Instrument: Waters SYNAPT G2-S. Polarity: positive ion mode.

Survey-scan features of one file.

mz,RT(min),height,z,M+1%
314.1420,4.39,1.0e3,-,-
533.3327,4.48,2.6e3,-,-
198.9682,4.48,2.5e3,-,-
142.0774,4.48,1.8e3,-,-
168.0816,4.48,1.4e3,-,-
239.1786,4.48,1.1e3,-,-
120.0197,4.54,7.4e3,-,-
137.2965,4.54,2.1e3,-,-
442.3516,4.54,1.7e3,-,-
487.2824,4.54,1.7e3,-,-
541.2673,4.54,1.3e3,-,-
129.0696,4.54,1.3e3,-,-
690.2829,4.60,2.8e3,-,-
135.0670,4.60,2.0e3,-,-
722.5129,4.60,1.1e3,-,-
547.1868,4.68,5.8e3,-,-
159.0283,4.68,4.7e3,-,-
235.0141,4.68,3.4e3,-,-
240.2686,4.68,2.3e3,-,-
848.5421,4.68,2.2e3,-,-
212.9574,4.68,1.8e3,-,-
836.5450,4.68,1.4e3,-,-
602.2661,4.74,4.1e3,-,-
621.2973,4.74,4.1e3,-,-
381.2506,4.74,3.2e3,-,-
585.2923,4.74,2.8e3,1,59
608.2321,4.74,2.4e3,-,-
637.2729,4.74,2.0e3,-,-
623.5017,4.74,1.7e3,-,-
781.1491,4.74,1.7e3,-,-
586.2655,4.74,1.6e3,-,-
116.1073,4.83,3.7e3,-,-
291.0485,4.83,2.1e3,-,-
652.1652,4.83,1.1e3,-,-
326.3779,4.89,2.6e3,-,-
501.2809,4.89,1.3e3,-,-
285.3348,4.89,1.0e3,-,-
213.1235,4.97,4.8e3,-,-
458.4712,4.97,2.7e3,-,-
343.2961,4.97,2.5e3,-,-
661.2710,4.97,2.2e3,-,-
176.1283,4.97,1.9e3,-,-
466.2652,4.97,1.8e3,-,-
201.1240,4.97,1.6e3,-,-
554.3089,4.97,1.4e3,-,-
721.5039,5.03,6.4e3,1,52
268.2636,5.03,6.3e3,1,19
761.2186,5.03,4.5e3,1,48
530.3033,5.03,4.0e3,-,-
324.3258,5.03,3.0e3,-,-
296.2946,5.03,2.8e3,-,-
652.4094,5.03,1.7e3,-,-
371.3267,5.03,1.5e3,-,-
608.3847,5.03,1.4e3,-,-
613.2969,5.03,1.3e3,-,-
563.2649,5.09,7.2e3,-,-
496.3732,5.09,2.1e3,-,-
752.2338,5.09,1.7e3,-,-
836.2287,5.09,1.5e3,-,-
196.1131,5.09,1.5e3,-,-
831.5705,5.09,1.5e3,-,-
549.3727,5.09,1.4e3,-,-
133.0865,5.09,1.2e3,-,-
152.0573,5.17,8.8e3,-,-
810.5969,5.17,6.8e3,-,-
332.2420,5.17,6.0e3,-,-
195.1133,5.17,5.4e3,-,-
268.1037,5.17,4.8e3,-,-
391.2839,5.17,4.4e3,-,-
834.5977,5.17,4.2e3,-,-
574.3142,5.17,3.6e3,-,-
139.0984,5.17,3.4e3,-,-
310.2012,5.17,3.1e3,-,-
602.3462,5.17,2.2e3,-,-
538.3851,5.17,1.9e3,-,-
301.2154,5.17,1.9e3,-,-
336.0708,5.17,1.8e3,-,-
341.0176,5.17,1.7e3,-,-
812.6079,5.17,1.6e3,-,-
575.4998,5.17,1.4e3,-,-
472.3510,5.17,1.4e3,-,-
371.2267,5.17,1.2e3,-,-
445.2347,5.24,8.3e3,-,-
335.2363,5.24,8.0e3,-,-
165.1026,5.24,6.8e3,-,-
226.1802,5.24,6.8e3,-,-
209.1539,5.24,5.9e3,-,-
173.0712,5.24,5.6e3,-,-
832.5816,5.24,5.2e3,-,-
389.2685,5.24,5.1e3,-,-
631.3456,5.24,5.1e3,-,-
302.1957,5.24,4.6e3,-,-
612.3035,5.24,4.2e3,-,-
165.0665,5.24,4.2e3,-,-
315.1336,5.24,3.5e3,-,-
580.3029,5.24,3.4e3,-,-
500.2862,5.24,3.4e3,-,-
314.1486,5.24,3.0e3,-,-
226.1442,5.24,2.7e3,-,-
614.3088,5.24,2.6e3,-,-
578.2881,5.24,2.6e3,-,-
486.3140,5.24,2.5e3,-,-
429.0879,5.24,2.2e3,-,-
512.3354,5.24,2.0e3,-,-
252.1714,5.24,2.0e3,-,-
341.2471,5.24,1.8e3,-,-
253.1944,5.24,1.7e3,-,-
186.1059,5.24,1.7e3,-,-
551.3291,5.24,1.7e3,-,-
465.2407,5.24,1.6e3,-,-
297.2169,5.24,1.5e3,-,-
368.4242,5.24,1.2e3,-,-
184.1812,5.24,1.1e3,-,-
399.1267,5.32,7.8e3,-,-
120.0814,5.32,7.8e3,-,-
552.2718,5.32,7.6e3,-,-
666.3822,5.32,5.2e3,-,-
687.3135,5.32,4.0e3,-,-
640.4000,5.32,3.9e3,-,-
169.1339,5.32,3.2e3,-,-
308.1845,5.32,2.7e3,-,-
401.1674,5.32,2.6e3,-,-
732.5522,5.32,2.4e3,-,-
311.2360,5.32,2.1e3,-,-
359.2576,5.32,1.7e3,-,-
246.1814,5.32,1.6e3,-,-
608.2370,5.38,7.3e3,1,25
508.3017,5.38,5.1e3,-,-
106.0503,5.38,4.4e3,-,-
592.2633,5.38,4.0e3,-,-
751.2304,5.38,3.3e3,-,-
465.2837,5.38,2.3e3,-,-
330.2273,5.38,2.2e3,-,-
515.5367,5.38,1.6e3,-,-
348.3253,5.38,1.4e3,-,-
212.2378,5.38,1.1e3,-,-
822.5363,5.46,8.4e3,-,-
532.2797,5.46,7.8e3,-,-
688.3421,5.46,7.3e3,1,52
528.2710,5.46,6.6e3,-,-
475.2209,5.46,5.6e3,-,-
584.2366,5.46,5.2e3,-,-
564.2679,5.46,4.6e3,-,-
568.2624,5.46,4.2e3,-,-
441.2400,5.46,4.0e3,-,-
828.5529,5.46,3.2e3,-,-
527.3173,5.46,3.1e3,-,-
818.5124,5.46,2.8e3,-,-
848.5567,5.46,2.7e3,-,-
794.5086,5.46,2.5e3,-,-
805.5568,5.46,1.7e3,-,-
187.1471,5.46,1.6e3,-,-
327.2002,5.46,1.4e3,-,-
644.3747,5.52,7.7e3,1,22
627.2923,5.52,5.2e3,1,35
381.2518,5.52,2.6e3,-,-
258.1703,5.52,2.2e3,-,-
683.2561,5.52,1.9e3,-,-
193.0979,5.52,1.6e3,-,-
209.1725,5.52,1.3e3,-,-
429.2403,5.52,9.7e2,-,-
642.3595,5.59,7.4e3,1,36
314.0913,5.59,7.0e3,-,-
547.3305,5.59,4.7e3,-,-
544.2664,5.59,3.9e3,-,-
387.2524,5.59,2.9e3,-,-
629.3051,5.59,2.1e3,-,-
318.2268,5.59,2.0e3,-,-
369.2425,5.59,1.6e3,-,-
665.3654,5.59,1.4e3,-,-
479.2701,5.59,1.4e3,-,-
184.1697,5.59,1.1e3,-,-
697.2139,5.67,7.3e3,-,-
363.2884,5.67,6.5e3,-,-
287.2370,5.67,5.8e3,-,-
681.2397,5.67,5.3e3,-,-
317.0630,5.67,4.7e3,-,-
155.0109,5.67,4.0e3,-,-
421.2703,5.67,3.6e3,-,-
335.0737,5.67,3.5e3,-,-
522.2815,5.67,2.3e3,-,-
429.3208,5.67,2.0e3,-,-
516.2899,5.67,1.6e3,-,-
346.3100,5.67,1.4e3,-,-
271.2414,5.67,1.4e3,-,-
203.1800,5.67,1.2e3,-,-
489.3175,5.67,1.2e3,-,-
637.2738,5.73,8.6e3,1,28
677.2415,5.73,4.5e3,-,-
203.1031,5.73,3.1e3,-,-
323.1965,5.73,2.3e3,-,-
439.2904,5.73,2.2e3,-,-
374.2527,5.73,2.2e3,-,-
172.0582,5.73,1.9e3,-,-
648.3798,5.73,1.2e3,-,-
230.2478,5.81,3.6e3,-,-
633.3552,5.81,2.3e3,-,-
601.2756,5.81,2.0e3,-,-
170.1652,5.81,1.1e3,-,-
285.3345,5.81,1.1e3,-,-
135.1180,5.81,1.0e3,-,-
269.2662,5.81,1.0e3,-,-
430.3889,5.81,9.8e2,-,-
337.2742,5.87,4.2e3,-,-
579.2912,5.87,3.7e3,-,-
561.2790,5.87,3.1e3,-,-
258.2791,5.87,2.5e3,-,-
580.2954,5.87,2.4e3,-,-
322.2121,5.87,2.2e3,-,-
125.1079,5.87,2.1e3,-,-
464.2590,5.87,1.6e3,-,-
399.2569,5.87,1.5e3,-,-
670.3303,5.87,1.5e3,-,-
426.3203,5.95,7.9e3,-,-
155.0820,5.95,7.3e3,-,-
595.2852,5.95,6.4e3,-,-
245.1534,5.95,4.7e3,-,-
505.2077,5.95,4.7e3,-,-
646.3322,5.95,4.3e3,1,60
213.1638,5.95,4.3e3,-,-
161.1077,5.95,4.0e3,-,-
116.0711,5.95,4.0e3,-,-
199.1080,5.95,3.7e3,-,-
263.1392,5.95,3.6e3,-,-
166.0868,5.95,3.6e3,-,-
149.0602,5.95,3.3e3,-,-
181.0976,5.95,2.8e3,-,-
259.1686,5.95,2.8e3,-,-
241.1951,5.95,2.6e3,-,-
125.0716,5.95,2.6e3,-,-
626.3655,5.95,2.0e3,-,-
255.2100,5.95,1.8e3,-,-
239.1780,5.95,1.7e3,-,-
664.4551,5.95,1.6e3,-,-
147.1174,5.95,1.5e3,-,-
287.1989,5.95,1.4e3,-,-
224.1279,5.95,1.4e3,-,-
143.0849,5.95,1.3e3,-,-
215.1794,5.95,1.2e3,-,-
221.1385,5.95,9.2e2,-,-
414.1512,6.02,8.5e3,1,22
187.0967,6.02,6.7e3,-,-
319.1768,6.02,4.1e3,-,-
624.3514,6.02,2.3e3,-,-
397.2261,6.02,2.2e3,-,-
217.0707,6.02,2.1e3,-,-
194.1172,6.02,1.6e3,-,-
160.1334,6.02,1.4e3,-,-
250.1920,6.02,1.2e3,-,-
305.1866,6.02,9.9e2,-,-
111.0922,6.02,9.6e2,-,-
149.0242,6.02,7.6e2,-,-
598.3355,6.08,3.0e3,1,37
393.2409,6.08,1.8e3,-,-
365.1565,6.08,1.5e3,-,-
182.1910,6.08,1.3e3,-,-
181.1702,6.08,1.3e3,-,-
311.2580,6.08,1.2e3,-,-
514.2816,6.08,1.1e3,-,-
246.1240,6.16,7.1e3,-,-
249.1345,6.16,6.4e3,1,24
302.1958,6.16,5.7e3,-,-
266.1390,6.16,4.6e3,-,-
118.0867,6.16,3.0e3,-,-
479.2624,6.16,2.6e3,-,-
309.2174,6.16,2.6e3,-,-
404.1607,6.16,2.5e3,-,-
570.2465,6.16,2.4e3,-,-
625.3545,6.16,1.8e3,-,-
188.0710,6.16,1.4e3,-,-
217.1048,6.16,1.4e3,-,-
459.4737,6.16,1.2e3,-,-
321.1310,6.16,1.1e3,-,-
187.1080,6.22,8.3e3,-,-
552.2712,6.22,7.9e3,1,34
385.2730,6.22,7.6e3,1,30
592.2640,6.22,5.8e3,1,39
420.1346,6.22,5.4e3,-,-
572.2957,6.22,4.0e3,-,-
551.3061,6.22,3.9e3,-,-
203.1500,6.22,3.7e3,-,-
152.0584,6.22,3.0e3,-,-
441.2154,6.22,2.9e3,-,-
479.1713,6.22,2.9e3,-,-
127.1232,6.22,2.8e3,-,-
311.2366,6.22,2.3e3,-,-
341.2471,6.22,1.5e3,-,-
132.1023,6.22,1.4e3,-,-
261.1294,6.22,1.2e3,-,-
387.2866,6.22,1.2e3,-,-
277.1041,6.22,1.0e3,-,-
568.2630,6.30,8.4e3,-,-
106.0502,6.30,6.2e3,-,-
564.2679,6.30,5.7e3,-,-
441.2389,6.30,4.8e3,-,-
363.2879,6.30,4.7e3,-,-
421.2713,6.30,3.2e3,-,-
465.2413,6.30,1.8e3,-,-
120.0197,6.36,8.5e3,-,-
681.2410,6.36,6.9e3,-,-
287.2367,6.36,6.2e3,-,-
153.0411,6.36,4.6e3,-,-
697.2131,6.36,4.6e3,-,-
544.2664,6.36,4.1e3,-,-
677.2442,6.36,4.1e3,-,-
317.0636,6.36,3.9e3,-,-
627.2914,6.36,3.7e3,-,-
683.2538,6.36,2.9e3,-,-
137.3290,6.36,1.8e3,-,-
629.3087,6.36,1.8e3,-,-
522.2822,6.36,1.6e3,-,-
679.3520,6.36,1.1e3,-,-
563.2970,6.44,6.7e3,-,-
843.1942,6.44,6.2e3,-,-
337.2740,6.44,3.9e3,-,-
637.2725,6.44,3.7e3,-,-
537.1671,6.44,2.5e3,-,-
581.1307,6.44,2.5e3,-,-
137.3001,6.44,2.3e3,-,-
327.1413,6.44,2.2e3,-,-
137.3072,6.44,2.0e3,-,-
137.3172,6.44,1.8e3,-,-
219.0366,6.44,1.3e3,-,-
705.1306,6.44,7.4e2,-,-
611.2565,6.50,7.7e3,1,27
504.2712,6.50,7.0e3,1,24
595.2844,6.50,6.2e3,-,-
313.0518,6.50,4.0e3,-,-
182.0677,6.50,4.0e3,-,-
488.2967,6.50,3.1e3,-,-
180.1495,6.50,1.5e3,-,-
367.0560,6.50,1.4e3,-,-
633.3580,6.50,1.3e3,-,-
290.1963,6.56,5.5e3,-,-
301.0934,6.56,4.3e3,-,-
328.1745,6.56,3.9e3,-,-
687.3187,6.56,2.2e3,-,-
599.2656,6.56,2.2e3,-,-
393.2394,6.56,2.1e3,-,-
775.3683,6.56,1.5e3,-,-
731.3428,6.56,1.1e3,-,-
176.1282,6.56,9.9e2,-,-
229.1549,6.64,6.1e3,-,-
555.2430,6.64,4.0e3,-,-
464.2827,6.64,3.8e3,-,-
511.2134,6.64,3.4e3,-,-
578.3370,6.64,1.9e3,-,-
622.3630,6.64,1.9e3,-,-
490.2856,6.64,1.8e3,-,-
611.1805,6.64,1.8e3,-,-
722.5045,6.64,1.7e3,-,-
710.4146,6.64,1.6e3,-,-
717.3660,6.64,1.3e3,-,-
530.3025,6.64,1.2e3,-,-
416.2618,6.64,1.1e3,-,-
193.0992,6.64,1.0e3,-,-
181.1706,6.64,9.5e2,-,-
645.3322,6.70,5.1e3,-,-
319.2416,6.70,4.7e3,-,-
149.0602,6.70,4.5e3,-,-
467.1883,6.70,4.1e3,-,-
678.4158,6.70,3.6e3,-,-
423.1620,6.70,3.5e3,-,-
131.0497,6.70,2.5e3,-,-
751.2314,6.70,1.9e3,-,-
834.6003,6.70,1.8e3,-,-
809.5828,6.70,1.7e3,-,-
502.2580,6.70,1.5e3,-,-
398.1751,6.70,1.3e3,-,-
553.2952,6.70,1.1e3,-,-
251.1379,6.70,1.1e3,-,-
547.3552,6.70,1.1e3,-,-
522.2736,6.70,8.9e2,-,-
595.3476,6.79,8.8e3,1,42
694.1458,6.79,8.3e3,-,-
191.0849,6.79,7.9e3,-,-
621.3331,6.79,4.2e3,-,-
210.0501,6.79,4.1e3,-,-
204.0332,6.79,4.0e3,-,-
264.0542,6.79,3.1e3,-,-
126.0244,6.79,2.7e3,-,-
230.0958,6.79,2.4e3,-,-
786.6002,6.79,2.3e3,-,-
162.0416,6.79,1.9e3,-,-
252.1700,6.79,1.9e3,-,-
323.1041,6.79,1.8e3,-,-
201.0501,6.79,1.6e3,-,-
279.1169,6.79,9.7e2,-,-
673.3410,6.79,6.6e2,-,-
282.1192,6.85,8.4e3,1,18
141.0664,6.85,6.0e3,-,-
210.1240,6.85,3.6e3,-,-
138.0417,6.85,2.1e3,-,-
132.0812,6.93,8.5e3,-,-
143.0734,6.93,7.7e3,-,-
142.0661,6.93,6.7e3,-,-
265.0348,6.93,5.3e3,-,-
281.0092,6.93,5.0e3,-,-
115.0547,6.93,3.7e3,-,-
117.0579,6.93,3.5e3,-,-
